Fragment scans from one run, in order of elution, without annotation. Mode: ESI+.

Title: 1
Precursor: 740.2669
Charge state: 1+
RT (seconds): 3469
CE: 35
Product m/z Height
-----------------------
417.3512    228
433.2822    475
443.0759    120
490.2843    108
508.2982    136
557.2861    110
570.3485    144
575.3403    682
593.3772    9901
594.3531    1117
611.3263    2585
612.4297    283
647.4543    357
665.3979    1511
666.3680    209
704.3931    186
722.2875    9999
723.3113    1136
//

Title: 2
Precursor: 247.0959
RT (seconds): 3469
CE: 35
Product m/z Height
-----------------------
175.0127    3432
176.0233    171
177.0609    130
201.0980    150
211.1467    135
214.1114    102
229.0921    9999
//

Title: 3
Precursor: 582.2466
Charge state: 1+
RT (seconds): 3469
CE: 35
Product m/z Height
-----------------------
274.1505    863
275.1154    493
291.2338    493
309.2575    722
391.3799    1380
409.2784    1719
410.2005    709
417.2305    563
427.2176    3347
428.3113    637
435.2646    7597
453.1906    3506
489.3107    467
507.4262    1169
532.4196    885
563.5867    1763
564.3852    9999
565.4875    651
//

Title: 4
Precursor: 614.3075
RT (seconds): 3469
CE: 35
Product m/z Height
-----------------------
231.1125    662
250.1319    441
404.2431    543
453.1557    1300
467.3788    3405
485.4300    2088
526.6082    484
538.5035    486
539.3245    921
549.6390    469
553.3455    696
560.7429    760
564.3243    1999
573.6373    800
581.8710    1151
582.5092    991
595.3203    2510
596.3175    9999
//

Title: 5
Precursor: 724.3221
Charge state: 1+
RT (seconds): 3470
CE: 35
Product m/z Height
-----------------------
239.0759    1143
378.2028    1083
417.4255    9848
452.2077    1485
495.4480    1321
541.8197    1205
567.0788    1102
577.4592    2900
586.4769    1692
594.5320    4631
595.3834    5161
629.2601    1229
649.3214    4397
679.4404    7187
680.5322    9999
696.4111    1843
705.6069    6191
706.5120    2551
//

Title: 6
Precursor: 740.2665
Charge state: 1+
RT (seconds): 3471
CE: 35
Product m/z Height
-----------------------
415.2050    146
417.3347    249
433.2733    566
443.1171    159
508.3211    137
570.2853    290
575.3470    666
576.3582    192
593.3163    9950
594.3412    2490
611.2864    2917
612.2977    593
647.3271    379
665.4072    1588
666.4564    400
704.4330    148
722.2906    9999
723.2843    2153
//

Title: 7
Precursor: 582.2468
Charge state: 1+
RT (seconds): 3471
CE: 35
Product m/z Height
-----------------------
274.0804    699
275.3389    590
291.1755    351
309.1753    809
391.1757    903
404.3007    504
409.1960    778
417.2894    387
427.1893    1960
428.2321    455
435.2790    9999
453.1865    3532
507.2713    1786
532.2803    734
533.4355    297
563.4008    1048
564.3317    7880
565.4272    655
//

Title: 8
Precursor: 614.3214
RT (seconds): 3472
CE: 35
Product m/z Height
-----------------------
435.2172    759
449.3665    960
453.2751    894
467.3757    2171
485.2260    2695
525.6370    586
539.1168    932
549.0997    1074
555.0162    646
564.3598    1112
569.6192    1041
578.3053    1774
582.0204    2303
582.6238    1793
586.1058    595
595.5175    3762
596.4233    9999
605.2661    617
//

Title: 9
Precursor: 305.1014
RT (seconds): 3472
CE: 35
Product m/z Height
-----------------------
203.0151    9999
287.2265    132
//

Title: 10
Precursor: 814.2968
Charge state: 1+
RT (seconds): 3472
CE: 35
Product m/z Height
-----------------------
431.2550    229
521.3245    123
564.4232    137
586.7480    103
591.3141    105
592.4355    472
610.5350    308
649.2826    214
652.4316    109
667.4120    3767
685.3051    2983
721.2217    359
739.1622    279
761.3801    146
770.5543    149
778.1424    478
782.0988    117
796.3187    9999
//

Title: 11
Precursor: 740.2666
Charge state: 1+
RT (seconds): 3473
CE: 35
Product m/z Height
-----------------------
417.3793    222
433.2941    825
434.3127    142
443.2126    192
490.3059    142
508.3776    297
570.3985    624
575.3134    660
593.3784    9608
594.3140    1725
611.3344    4065
612.3340    763
647.3152    494
665.3635    1676
666.4216    365
704.3250    141
722.2830    9999
723.3195    1916
//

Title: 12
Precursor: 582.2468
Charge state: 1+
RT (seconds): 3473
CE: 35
Product m/z Height
-----------------------
274.1594    615
275.2812    431
309.2247    497
340.3705    383
350.1384    312
391.2450    729
404.4095    551
409.2148    394
417.3159    439
427.2518    713
435.2768    9999
453.2487    1623
489.1688    320
507.2891    1262
532.3533    543
563.6151    1387
564.3593    5912
565.2767    553
//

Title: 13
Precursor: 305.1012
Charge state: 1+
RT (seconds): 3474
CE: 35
Product m/z Height
-----------------------
203.0276    9999
//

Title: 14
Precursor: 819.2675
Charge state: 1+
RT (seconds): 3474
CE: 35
Product m/z Height
-----------------------
271.0263    2658
300.2849    488
412.4661    430
414.0855    845
519.1069    2106
622.6838    471
671.4046    942
689.4247    1770
698.0921    471
715.6346    965
717.9122    632
724.3665    1000
765.2100    812
775.1127    705
782.5264    1528
800.4790    6825
801.4224    9999
802.1436    469
//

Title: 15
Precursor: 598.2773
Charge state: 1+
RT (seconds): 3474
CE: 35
Product m/z Height
-----------------------
259.0341    493
291.1300    3979
308.2596    627
323.1136    574
366.1316    1171
419.3290    1107
420.4367    778
426.2784    508
437.3366    946
450.3344    724
451.3687    9999
468.3056    631
469.2667    8920
523.2506    1647
548.2913    1780
566.3133    2317
579.4813    1440
580.4019    5146
//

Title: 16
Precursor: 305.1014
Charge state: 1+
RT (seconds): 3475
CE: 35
Product m/z Height
-----------------------
203.0431    9999
287.2180    154
//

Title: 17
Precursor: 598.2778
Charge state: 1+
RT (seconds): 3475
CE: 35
Product m/z Height
-----------------------
259.2720    700
291.2903    3442
308.1511    409
323.2175    914
349.3478    458
366.1486    1450
419.3440    750
420.4609    606
426.3257    413
437.1960    1459
450.2850    526
451.3192    9999
469.2776    8051
523.2977    1374
548.4305    1233
566.3151    2040
579.3139    1157
580.3472    4780
//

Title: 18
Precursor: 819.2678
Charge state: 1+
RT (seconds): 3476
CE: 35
Product m/z Height
-----------------------
271.2555    1775
519.2245    2954
571.2785    415
577.6222    464
620.1674    413
637.8154    635
653.3430    645
672.4931    456
677.2809    415
689.4797    1402
690.4514    593
725.3347    1235
764.6000    412
773.8062    1034
782.5171    447
786.8911    701
800.5582    4748
801.3796    9999
//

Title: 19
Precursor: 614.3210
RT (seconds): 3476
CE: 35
Product m/z Height
-----------------------
379.3674    617
418.0979    485
435.2880    934
449.3497    968
462.6743    475
467.0396    3134
468.3661    539
484.3448    575
485.3380    1610
539.1407    1265
563.5831    1033
564.3580    2683
575.0536    705
581.3213    723
582.3942    1341
595.5869    3454
596.4466    9999
604.4158    494
//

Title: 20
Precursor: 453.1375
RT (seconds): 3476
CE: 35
Product m/z Height
-----------------------
205.0780    502
307.2427    521
308.2953    503
323.2836    553
350.2706    610
371.8145    1082
378.9196    2629
379.8871    842
387.7779    1158
395.1183    548
416.4590    502
417.4206    523
418.3591    1138
420.3839    538
434.3338    2695
435.3189    9999
436.3612    5126
443.2837    564
//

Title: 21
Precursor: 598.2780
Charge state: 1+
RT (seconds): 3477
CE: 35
Product m/z Height
-----------------------
259.2270    555
291.2940    2817
308.1213    541
323.2292    774
366.2352    879
367.2898    602
419.3079    578
420.3901    774
426.2494    470
437.4625    737
451.2738    9999
469.3708    6723
523.3137    1601
548.4599    944
562.4540    417
566.4286    1379
579.3135    901
580.3421    4267
//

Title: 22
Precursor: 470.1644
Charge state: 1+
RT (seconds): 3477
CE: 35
Product m/z Height
-----------------------
187.1881    231
205.1219    9999
213.0002    396
230.8362    981
249.0445    817
313.1041    1016
341.2227    250
354.1844    558
416.3496    1511
417.0407    4121
424.0770    397
433.3134    192
434.4497    1413
435.2266    1553
451.3499    2878
451.9695    1059
452.7099    6987
460.7223    267
//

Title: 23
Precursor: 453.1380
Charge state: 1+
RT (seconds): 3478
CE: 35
Product m/z Height
-----------------------
205.1229    585
245.2856    541
289.1628    700
308.1865    1031
323.3771    618
371.8713    624
378.9454    1800
379.8603    698
387.7940    1056
415.4933    522
417.1981    525
418.2639    1041
420.2887    756
421.3977    713
434.3377    1523
435.3494    9999
436.4344    5307
437.2555    631
//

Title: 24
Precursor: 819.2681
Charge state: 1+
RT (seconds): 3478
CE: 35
Product m/z Height
-----------------------
271.1493    2629
440.9283    575
518.6732    725
519.3857    2178
520.2402    861
535.2992    561
596.5093    504
668.4675    566
671.3653    3288
689.4152    1789
690.2660    725
725.4481    726
772.6422    508
775.7656    840
782.4689    1609
783.3455    1346
800.4653    5683
801.5029    9999
//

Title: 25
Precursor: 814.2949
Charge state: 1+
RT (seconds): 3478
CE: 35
Product m/z Height
-----------------------
434.3004    152
435.2523    166
582.3002    268
592.3688    892
593.4654    246
610.3161    527
649.4178    807
666.5159    501
667.4257    4177
684.4090    244
685.3735    3908
721.2448    618
733.3223    326
739.2346    482
777.5910    243
778.3351    229
795.6777    1560
796.4652    9999
//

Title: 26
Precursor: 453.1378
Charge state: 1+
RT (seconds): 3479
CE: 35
Product m/z Height
-----------------------
205.0136    778
245.0446    711
283.1938    536
289.1708    1017
307.1788    727
308.3397    601
323.3650    823
372.7048    632
378.8490    2425
379.6724    976
387.8962    1539
390.4472    508
417.2990    1130
418.3191    904
434.3824    2644
435.3250    9999
436.4831    8632
443.4490    716
//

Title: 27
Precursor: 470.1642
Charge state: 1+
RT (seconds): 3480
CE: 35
Product m/z Height
-----------------------
187.0931    206
205.0447    9999
212.7991    200
231.0773    1006
248.9948    817
313.0895    1003
316.2954    186
354.3324    368
404.9878    269
416.8806    6386
423.2511    171
425.3826    168
429.2493    227
433.2960    376
435.3322    1189
451.2948    2761
451.9122    503
460.7372    307
//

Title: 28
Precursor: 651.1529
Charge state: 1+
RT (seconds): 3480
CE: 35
Product m/z Height
-----------------------
271.1875    9999
313.1162    125
357.3146    363
400.1041    108
403.1207    191
433.2294    607
475.3475    216
501.2970    153
503.3307    773
504.5214    145
519.1550    5761
521.2564    204
557.4839    109
565.1426    566
576.3506    250
604.6016    109
632.3630    1983
633.3437    561
//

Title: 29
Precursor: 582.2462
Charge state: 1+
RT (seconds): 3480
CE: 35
Product m/z Height
-----------------------
274.1884    448
275.2216    339
309.1989    416
350.2313    483
404.2543    1268
412.3051    1304
417.2965    250
435.2605    9999
436.3339    2727
453.2023    2254
454.3519    501
489.1649    295
507.2647    1261
508.3589    453
547.4269    251
550.3289    267
564.3792    9501
565.3504    3862
//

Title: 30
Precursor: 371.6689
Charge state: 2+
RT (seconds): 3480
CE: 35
Product m/z Height
-----------------------
129.9778    5454
298.6773    3198
307.2711    5732
334.1288    7358
334.8317    1780
339.4086    2087
340.2075    3120
353.2458    1461
355.8321    7416
362.0751    2300
363.1216    7245
461.2612    1385
581.3453    1598
588.2584    2453
589.2399    1778
590.4033    2795
613.3546    9999
614.3824    1975
//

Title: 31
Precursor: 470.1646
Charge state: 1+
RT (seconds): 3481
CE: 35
Product m/z Height
-----------------------
168.9686    164
187.2261    156
205.0716    9999
212.9974    310
231.0275    1429
248.9686    842
313.1761    948
316.2591    197
354.0924    316
416.8904    4763
433.7584    259
434.4347    995
435.1638    2226
437.2323    245
451.3035    1941
451.9279    459
452.6530    8046
460.8044    153
//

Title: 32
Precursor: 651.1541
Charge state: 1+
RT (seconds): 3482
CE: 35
Product m/z Height
-----------------------
271.1516    9999
313.2506    123
353.3530    105
357.2950    417
403.2686    236
433.2888    482
475.2612    443
503.3130    871
504.4007    187
519.2199    6078
521.5549    175
565.1703    318
576.3372    109
632.3260    2732
633.3909    881
//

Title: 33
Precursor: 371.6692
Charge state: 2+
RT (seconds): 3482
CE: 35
Product m/z Height
-----------------------
129.9917    5112
153.0463    1510
298.7773    4162
307.3690    5454
334.3229    7778
340.1163    3818
353.2157    2112
355.8170    6279
362.2349    3274
363.2261    4467
363.8615    1754
459.1934    1393
581.2718    1559
588.2717    2375
589.3862    1247
590.3947    2917
613.3008    9999
614.4145    1608
//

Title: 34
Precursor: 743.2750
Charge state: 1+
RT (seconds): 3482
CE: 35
Product m/z Height
-----------------------
433.4086    833
572.4037    1506
577.3620    925
578.3063    790
594.3724    1310
595.3819    5786
596.3301    4304
612.4468    2203
613.3372    9999
614.4070    3908
649.4335    938
666.3400    1178
667.3764    2290
668.3851    877
710.3799    2171
711.4413    927
724.3533    6620
725.3225    3872
//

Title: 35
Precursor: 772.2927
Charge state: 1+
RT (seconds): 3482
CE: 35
Product m/z Height
-----------------------
387.2234    420
397.0767    337
429.2571    296
433.3838    229
589.2359    388
593.4326    1321
607.3524    1180
611.3345    877
624.7336    300
625.3842    2553
636.1488    327
643.4377    2673
697.4821    1355
718.4112    488
722.2739    5053
736.3881    1385
740.3171    3069
754.2692    9999
//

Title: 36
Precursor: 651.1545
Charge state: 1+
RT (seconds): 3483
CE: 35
Product m/z Height
-----------------------
271.1067    9999
313.1400    162
357.2452    521
358.4027    117
400.2121    169
403.2231    236
433.3201    464
475.2532    335
501.1131    132
503.2773    1140
504.1514    218
519.1714    6244
521.4406    206
557.3981    148
565.2484    695
576.4674    195
632.3317    3337
633.4400    1024
//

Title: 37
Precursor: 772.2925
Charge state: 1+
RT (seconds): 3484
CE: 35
Product m/z Height
-----------------------
265.1005    200
360.4249    204
498.9222    255
589.2471    363
593.3180    1044
611.3399    354
625.3771    1770
642.1600    341
643.3682    2499
672.0506    233
679.4561    186
697.4894    723
718.1098    241
721.8157    289
722.4616    2995
736.4344    802
740.2702    2890
754.2481    9999
//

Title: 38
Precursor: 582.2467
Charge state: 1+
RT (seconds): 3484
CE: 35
Product m/z Height
-----------------------
191.0009    316
257.1664    282
274.0196    384
275.2119    451
350.2386    304
394.1555    327
404.2739    1484
405.3055    278
412.2288    1473
413.2677    333
435.2849    5141
436.3110    1514
453.1745    1396
454.3123    310
507.3062    1345
508.2964    533
564.3674    9999
565.3707    3720
//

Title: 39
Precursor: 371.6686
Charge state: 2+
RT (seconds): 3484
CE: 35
Product m/z Height
-----------------------
129.9660    7162
153.0776    2688
298.6335    4045
307.1649    4768
334.3705    9999
339.3180    3840
340.3149    6279
353.3453    2964
355.8448    9594
362.3489    5458
363.2816    7309
363.8848    2549
459.2464    2324
588.2418    4336
590.3548    4848
611.3953    2398
613.3930    9311
614.4833    2600
//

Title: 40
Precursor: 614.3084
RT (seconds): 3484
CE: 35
Product m/z Height
-----------------------
379.3424    4091
435.1799    2510
449.4277    1432
453.2991    1097
454.4011    1484
467.3243    2062
468.3890    1361
484.1991    1136
485.4320    2524
563.3714    1753
564.3932    2954
565.3384    968
569.3061    1315
570.0999    942
581.3678    3794
582.3811    3142
595.3989    4565
596.3464    9999
//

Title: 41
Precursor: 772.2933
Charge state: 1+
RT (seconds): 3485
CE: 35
Product m/z Height
-----------------------
293.2695    236
469.0062    186
589.6160    224
593.3197    1424
607.2624    191
611.2161    608
625.2502    2108
636.5444    226
642.6576    302
643.4333    1586
697.4056    605
718.4443    472
722.3929    2358
736.3879    555
739.7192    645
740.3778    1388
742.3266    184
754.2493    9999
//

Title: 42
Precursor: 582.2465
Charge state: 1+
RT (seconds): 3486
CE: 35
Product m/z Height
-----------------------
274.0721    261
275.1932    318
320.0617    355
394.2828    334
395.1889    359
404.2450    1219
405.3138    350
412.2139    1573
413.2681    401
417.3088    345
435.2855    3525
436.2640    1204
453.2053    1516
454.2509    406
507.3033    1406
508.4645    377
564.3414    9999
565.4020    3520
//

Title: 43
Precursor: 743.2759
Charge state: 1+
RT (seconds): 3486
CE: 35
Product m/z Height
-----------------------
572.3099    1202
577.3798    1078
578.3568    1058
581.3268    840
594.3552    1396
595.3543    6191
596.3111    4668
612.5185    2070
613.3556    9999
614.3951    4528
649.2867    787
666.7042    1080
667.3868    2459
668.4577    1605
706.4473    831
710.3762    1669
724.3304    6860
725.3101    5590
//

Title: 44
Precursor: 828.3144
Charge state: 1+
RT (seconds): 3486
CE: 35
Product m/z Height
-----------------------
432.1016    536
507.1492    463
592.3889    1387
602.0812    403
606.3969    731
624.2308    370
649.3380    1053
661.5105    283
667.2311    3664
681.4435    2766
699.2488    4858
703.6359    290
721.2939    369
752.9584    636
778.4599    1182
796.3186    9999
809.7498    666
810.3779    4296
//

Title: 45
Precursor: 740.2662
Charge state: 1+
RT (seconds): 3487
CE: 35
Product m/z Height
-----------------------
426.3209    331
433.2571    1795
443.1469    519
459.3082    502
465.0696    298
490.3555    274
495.2036    376
508.3596    698
518.2881    342
525.2747    463
570.3302    2575
575.3327    932
593.3061    3969
611.3468    9999
647.3566    1494
665.3642    3293
704.3061    253
722.2841    9550
//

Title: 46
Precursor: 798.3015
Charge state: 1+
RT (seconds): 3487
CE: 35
Product m/z Height
-----------------------
275.2330    287
343.2196    298
377.3199    168
453.3191    535
547.3342    136
548.3705    286
576.2404    1697
623.4946    505
633.3360    430
634.3002    179
651.2971    6342
668.5836    237
669.3381    916
677.4149    138
705.3728    721
736.4559    235
762.3250    267
780.3306    9999
//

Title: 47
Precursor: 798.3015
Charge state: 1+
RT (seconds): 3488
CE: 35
Product m/z Height
-----------------------
275.0429    292
343.1131    320
453.2393    308
454.3373    364
577.3289    1241
578.3698    549
624.5555    348
634.4067    423
635.3836    328
651.6014    1662
652.3701    4670
653.3427    2939
670.2568    1256
671.4303    565
706.3506    651
707.3898    457
781.3812    9999
782.4251    6728
//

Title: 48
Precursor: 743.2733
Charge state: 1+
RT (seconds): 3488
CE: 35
Product m/z Height
-----------------------
433.3785    1000
435.2813    839
572.2956    1749
577.3422    928
578.4122    788
594.5273    1920
595.3504    5561
596.3824    2690
612.4963    1994
613.3631    9999
614.3058    2815
666.2408    704
667.3451    2617
668.3699    920
706.2991    795
710.3891    1125
724.3246    9872
725.3431    3562
//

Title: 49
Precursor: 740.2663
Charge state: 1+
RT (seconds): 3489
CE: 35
Product m/z Height
-----------------------
426.3411    185
433.3383    1542
443.1464    447
459.2869    369
465.3629    262
490.2955    273
495.2309    361
508.2679    646
518.2524    406
525.2740    377
570.3019    2136
575.3870    801
593.3120    3320
611.4020    7592
647.2947    1108
665.4250    2429
704.3652    272
722.2970    9999
//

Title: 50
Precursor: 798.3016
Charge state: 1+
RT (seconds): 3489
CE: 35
Product m/z Height
-----------------------
275.3305    297
343.2374    231
377.2654    185
436.2742    132
453.3599    426
547.3138    165
548.3239    330
558.4173    172
576.3237    1312
623.4876    319
633.5510    266
651.3115    5234
668.6245    374
669.3245    769
705.3264    793
736.6139    279
762.3917    202
780.3806    9999
//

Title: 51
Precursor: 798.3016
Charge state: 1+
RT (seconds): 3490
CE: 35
Product m/z Height
-----------------------
377.1854    312
549.3372    317
576.3928    387
577.3621    1036
578.3785    432
624.4576    262
634.4768    289
651.3422    951
652.3751    4624
653.5040    2054
670.3229    1047
671.4415    599
706.2708    601
707.2682    275
737.4736    416
738.4838    250
781.3900    9999
782.3918    4821
//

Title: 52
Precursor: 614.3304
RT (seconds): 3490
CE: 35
Product m/z Height
-----------------------
308.1257    637
348.2979    1655
379.3108    1070
435.3151    883
436.2438    667
453.3546    2915
456.3501    539
460.1516    590
467.2653    3249
485.2508    3164
521.5297    588
539.3884    1044
564.2027    3493
578.3037    1387
581.4932    2766
582.4320    9999
595.7295    4646
596.3723    9843
//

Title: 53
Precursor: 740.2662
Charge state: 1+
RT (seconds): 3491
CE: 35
Product m/z Height
-----------------------
401.2773    213
433.2724    1356
443.1614    334
459.2358    315
465.4521    288
490.2818    207
495.2230    219
508.2301    478
525.2137    312
570.3387    1575
575.3681    553
593.3239    2817
611.3024    6069
629.1246    206
647.2534    812
665.4468    2086
704.2544    216
722.2806    9999
//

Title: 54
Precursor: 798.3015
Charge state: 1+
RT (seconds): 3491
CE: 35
Product m/z Height
-----------------------
275.1843    264
343.2518    144
377.1716    269
453.2808    262
488.2753    146
506.2798    174
548.4179    301
576.3205    1099
594.2203    161
623.5148    226
633.4821    313
634.3119    124
651.3216    4846
669.2658    1293
705.3282    812
736.4413    423
762.5533    160
780.3924    9999
//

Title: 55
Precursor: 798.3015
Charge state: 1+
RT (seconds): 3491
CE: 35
Product m/z Height
-----------------------
275.3135    311
576.4156    410
577.3384    859
578.3062    467
634.3787    286
635.3185    316
651.4521    1059
652.3546    4106
653.3651    2189
670.2933    1155
671.2855    547
705.7737    266
706.4108    710
707.5150    361
737.4761    366
738.4904    278
781.3904    9999
782.4008    5444
//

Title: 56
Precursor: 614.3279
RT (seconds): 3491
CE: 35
Product m/z Height
-----------------------
307.0287    382
339.2905    1872
348.2723    1711
379.3381    475
435.3309    1380
453.3022    2261
467.2236    3091
468.2561    415
485.1678    2773
507.4440    885
539.3939    1481
564.3857    1910
578.3028    880
581.2925    1382
582.3214    8466
595.5017    2600
596.4019    9999
605.1158    997
//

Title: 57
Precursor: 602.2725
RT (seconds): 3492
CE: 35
Product m/z Height
-----------------------
215.0945    281
231.1009    353
257.1486    556
277.2633    846
437.3408    3537
454.6913    206
455.3326    3005
473.4145    799
509.4391    467
527.3600    726
566.3359    288
584.2784    9999
//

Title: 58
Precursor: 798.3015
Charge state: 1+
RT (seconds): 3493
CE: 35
Product m/z Height
-----------------------
275.2913    232
377.1857    381
453.2289    194
506.2603    245
576.3243    965
577.3737    243
633.4323    235
634.3673    254
651.3332    4729
652.4651    1177
669.3160    1266
670.3991    344
705.3347    725
706.4563    217
736.5389    518
762.3737    281
780.3775    9999
781.4102    3608
//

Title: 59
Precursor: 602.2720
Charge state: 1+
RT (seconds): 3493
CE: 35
Product m/z Height
-----------------------
215.1206    370
231.0314    386
257.0783    524
277.2284    984
308.0761    101
437.2856    4201
454.5436    236
455.2079    2719
473.2753    802
509.4277    423
527.3870    571
566.3141    755
583.7156    801
584.3187    9999
//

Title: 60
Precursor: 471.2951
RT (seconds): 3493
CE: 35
Product m/z Height
-----------------------
205.1899    137
206.2324    140
245.1938    113
266.2202    170
289.1634    174
292.3280    226
304.2842    357
308.2234    201
316.3519    391
325.3931    1474
342.3315    231
395.4633    277
425.3391    208
437.4922    355
452.4081    757
453.3280    893
454.3787    9999
455.3603    472
//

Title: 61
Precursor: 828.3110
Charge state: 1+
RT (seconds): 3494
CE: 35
Product m/z Height
-----------------------
489.1426    199
574.3987    306
592.3724    2085
593.3433    309
598.2971    180
624.5245    289
649.5229    673
667.2973    5478
681.3672    737
699.3837    3510
703.3527    193
721.3883    1371
733.7964    250
753.3843    257
778.4936    1047
796.3835    9999
809.4061    246
810.4761    2229
//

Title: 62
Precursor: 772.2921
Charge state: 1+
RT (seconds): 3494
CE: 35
Product m/z Height
-----------------------
271.0899    312
308.1215    390
593.2662    880
594.3177    467
608.4654    232
611.3412    438
625.2370    1529
626.3174    1476
643.4258    1167
644.3324    544
697.3189    280
722.2560    1162
723.3532    1316
736.1948    305
740.2587    1340
741.2878    867
754.3134    9540
755.3403    9999
//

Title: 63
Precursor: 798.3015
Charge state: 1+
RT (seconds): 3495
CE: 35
Product m/z Height
-----------------------
275.2159    217
377.2674    280
488.3094    118
506.2853    179
548.3436    172
576.3320    806
577.4540    120
633.3706    175
634.3975    160
651.3676    4025
652.3547    551
669.2603    1191
670.4244    203
705.4108    797
736.4196    552
762.3882    164
780.4224    9999
781.4103    1656
//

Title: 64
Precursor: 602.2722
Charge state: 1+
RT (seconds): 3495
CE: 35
Product m/z Height
-----------------------
214.9569    189
231.1633    247
257.0596    396
277.3303    660
370.1663    146
437.3081    3835
455.2144    2968
473.3726    805
491.2114    142
509.4924    422
527.4457    635
566.2507    523
584.2908    9999
585.0071    115
//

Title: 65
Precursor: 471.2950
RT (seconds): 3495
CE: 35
Product m/z Height
-----------------------
205.1665    100
206.2130    116
266.2279    110
280.2405    119
289.2461    163
292.2842    290
304.1569    351
308.3473    229
316.2127    342
325.3263    1442
342.3928    297
395.3813    453
425.3591    241
437.3569    208
452.3923    896
453.4923    1456
454.3738    9999
455.4842    438
//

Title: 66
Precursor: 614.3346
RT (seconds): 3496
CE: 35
Product m/z Height
-----------------------
234.1567    1057
322.3272    766
339.3567    1176
348.4181    1365
379.2903    879
435.2949    2261
453.4088    2444
467.2878    3003
468.3036    881
484.8250    1000
485.4349    1774
539.4044    1279
564.2380    2314
578.3890    1577
581.5630    2964
582.4724    7421
595.6877    3591
596.4300    9999
//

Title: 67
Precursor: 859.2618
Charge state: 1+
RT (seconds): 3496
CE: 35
Product m/z Height
-----------------------
271.0901    7743
271.9160    215
283.1997    462
284.1947    431
313.1661    206
349.1180    167
367.2609    143
379.2401    143
433.1349    1062
475.1057    455
501.1302    273
515.4144    150
519.1774    9999
531.1304    356
532.2802    251
611.2197    620
840.4584    358
841.4421    240
//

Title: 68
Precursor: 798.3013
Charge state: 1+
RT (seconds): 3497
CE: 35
Product m/z Height
-----------------------
275.2206    225
377.2784    322
488.2127    178
506.2879    241
548.3338    182
576.3188    826
633.4029    151
634.2956    175
651.3643    3850
652.3594    395
669.3179    1186
677.3652    114
705.3505    685
723.3517    115
736.4884    498
762.3914    168
780.4169    9999
781.3977    1184
//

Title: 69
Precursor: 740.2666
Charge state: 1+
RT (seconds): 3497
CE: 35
Product m/z Height
-----------------------
320.2571    250
433.3104    227
434.2692    330
449.2254    307
571.2920    364
576.4268    294
577.4471    274
594.2479    3684
595.3098    839
611.4841    454
612.3279    2164
613.3181    685
648.2620    254
666.3106    675
667.3765    200
705.3998    239
723.3513    9999
724.3465    1618
//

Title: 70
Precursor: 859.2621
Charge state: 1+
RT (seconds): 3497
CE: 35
Product m/z Height
-----------------------
271.0807    7123
283.3086    137
313.1829    213
349.2448    175
367.0530    169
433.1631    1084
475.2963    143
501.2256    303
519.1682    9999
531.2167    134
561.0954    102
611.3627    965
696.2623    111
729.2730    115
773.2779    202
814.5743    126
840.4647    278
841.3907    296
//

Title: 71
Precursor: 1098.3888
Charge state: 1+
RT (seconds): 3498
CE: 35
Product m/z Height
-----------------------
371.3468    225
395.2949    264
440.1315    471
473.2448    412
491.3306    231
515.2096    1341
644.3716    496
771.2930    2898
789.5778    1758
807.3276    562
856.6384    380
874.4224    441
918.5758    4028
933.4626    235
936.3450    9999
951.2957    520
1080.0107   1010
1080.6492   1506
//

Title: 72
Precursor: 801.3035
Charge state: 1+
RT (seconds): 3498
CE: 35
Product m/z Height
-----------------------
379.1876    202
508.2490    200
550.4470    240
578.3179    638
635.2905    202
651.4119    214
652.3284    580
653.3806    3132
654.4892    995
670.6093    209
671.2853    1088
672.4240    215
707.3779    687
738.4673    462
739.4931    227
764.4350    322
782.4287    9999
783.4875    2829
//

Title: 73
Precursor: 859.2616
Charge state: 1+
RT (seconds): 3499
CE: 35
Product m/z Height
-----------------------
271.0728    6371
283.0150    151
313.2458    376
349.1722    166
367.1573    160
433.1558    749
475.1530    245
501.2924    128
519.1987    9999
532.1179    152
561.3454    136
611.4034    1043
773.1961    182
840.7639    172
841.4424    427
//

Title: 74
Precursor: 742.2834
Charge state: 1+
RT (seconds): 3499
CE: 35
Product m/z Height
-----------------------
275.2721    229
320.1227    553
433.1515    252
434.2853    269
449.2738    577
571.2764    347
576.3052    357
577.4517    467
593.3141    222
594.3571    4426
595.3112    1503
611.4883    478
612.3154    2135
613.3851    1136
666.3019    547
705.3919    340
723.3389    9999
724.3705    3510
//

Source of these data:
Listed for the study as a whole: Petroselinum crispum, blank sample
MS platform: LTQ-FT (Thermo Fisher Scientific)
Sample: organism: Petroselinum crispum; treatment: cultivation shelf grown; tissue: root
Project: LC-MS analysis of parsley
